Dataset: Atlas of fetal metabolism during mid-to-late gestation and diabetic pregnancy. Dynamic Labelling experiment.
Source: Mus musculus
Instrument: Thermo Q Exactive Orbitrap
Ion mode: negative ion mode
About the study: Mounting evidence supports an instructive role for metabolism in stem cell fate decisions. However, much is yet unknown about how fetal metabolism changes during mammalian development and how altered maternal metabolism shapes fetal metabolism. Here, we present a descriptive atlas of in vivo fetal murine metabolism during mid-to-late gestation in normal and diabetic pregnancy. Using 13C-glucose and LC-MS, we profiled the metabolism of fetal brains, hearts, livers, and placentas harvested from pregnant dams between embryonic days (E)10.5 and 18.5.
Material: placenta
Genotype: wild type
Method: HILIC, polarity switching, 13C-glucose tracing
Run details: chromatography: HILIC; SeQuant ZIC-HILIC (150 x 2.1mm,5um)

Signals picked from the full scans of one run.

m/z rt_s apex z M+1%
580.6918 972 5.0e4 - -
545.7025 972 3.9e4 - -
530.6964 972 2.6e4 - -
117.9534 972 2.0e4 - -
195.0499 972 1.1e4 - -
464.7620 975 2.1e5 - -
520.7283 975 1.2e5 - -
504.7547 975 1.0e5 - -
344.8221 975 9.5e4 - -
586.7000 975 7.7e4 - -
262.8771 975 7.0e4 - -
466.7601 975 6.6e4 - -
384.8148 975 5.8e4 - -
325.8457 975 5.8e4 - -
298.8760 975 2.5e4 - -
118.0495 975 2.3e4 - -
360.8355 975 2.3e4 - -
292.1912 975 2.1e4 - -
166.0594 975 1.2e4 - -
448.7883 978 2.0e5 - -
488.7808 978 1.0e5 - -
269.8794 978 7.9e4 - -
309.8719 978 6.6e4 - -
554.7516 978 6.2e4 - -
570.7261 978 5.8e4 - -
328.8484 978 5.4e4 - -
391.8172 978 5.1e4 - -
431.8093 978 3.6e4 - -
482.7756 978 2.2e4 - -
304.8687 978 2.2e4 - -
210.9251 978 1.9e4 - -
409.9294 978 1.7e4 - -
192.9145 978 1.7e4 - -
132.9220 978 1.1e4 - -
180.9310 978 1.0e4 - -
432.8142 982 2.1e5 1 4
178.9328 982 1.6e5 - -
472.8068 982 9.3e4 - -
253.9053 982 6.8e4 - -
375.8432 982 6.2e4 - -
538.7769 982 4.6e4 - -
368.8406 982 3.4e4 - -
415.8357 982 3.2e4 - -
187.9332 982 3.1e4 - -
594.7447 982 2.7e4 - -
466.8016 982 2.7e4 - -
578.7702 982 2.6e4 - -
282.9025 982 2.3e4 - -
240.8889 982 1.6e4 - -
109.9846 982 1.6e4 - -
250.9180 982 1.6e4 - -
515.8931 982 1.6e4 - -
520.7769 982 1.5e4 - -
400.8304 982 1.4e4 - -
506.7957 982 1.3e4 - -
566.7598 982 1.3e4 - -
269.9004 982 1.2e4 - -
456.8332 985 1.0e5 - -
293.8980 985 8.9e4 - -
359.8693 985 6.5e4 - -
393.9556 985 3.4e4 - -
327.9842 985 2.5e4 - -
644.7425 985 2.4e4 - -
284.8977 985 2.3e4 - -
398.8389 985 2.2e4 - -
328.8877 985 1.9e4 - -
514.7714 985 1.7e4 - -
288.8949 985 1.7e4 - -
572.7667 985 1.6e4 - -
280.8816 985 1.6e4 - -
465.8320 985 1.5e4 - -
332.8666 985 1.5e4 - -
388.8647 985 1.5e4 - -
101.9795 985 1.4e4 - -
302.8969 985 1.1e4 - -
750.7082 985 9.7e3 - -
522.8029 989 4.0e4 - -
498.7983 989 3.1e4 - -
562.7963 989 2.2e4 - -
399.8624 989 2.0e4 - -
408.8536 989 1.7e4 - -
124.0060 989 1.6e4 - -
375.8660 989 1.5e4 - -
146.9646 989 1.4e4 - -
490.8209 989 1.4e4 - -
422.8556 989 1.3e4 - -
678.7308 989 1.2e4 - -
620.7359 989 1.2e4 - -
558.7642 989 1.1e4 - -
586.7496 989 9.0e3 - -
684.7343 989 8.8e3 - -
450.8281 992 2.8e4 - -
433.9479 992 2.5e4 - -
464.8108 992 2.4e4 - -
499.9197 992 2.3e4 - -
322.8926 992 1.8e4 - -
404.8377 992 1.8e4 - -
504.8029 992 1.6e4 - -
539.9118 992 1.5e4 - -
210.0797 992 1.2e4 - -
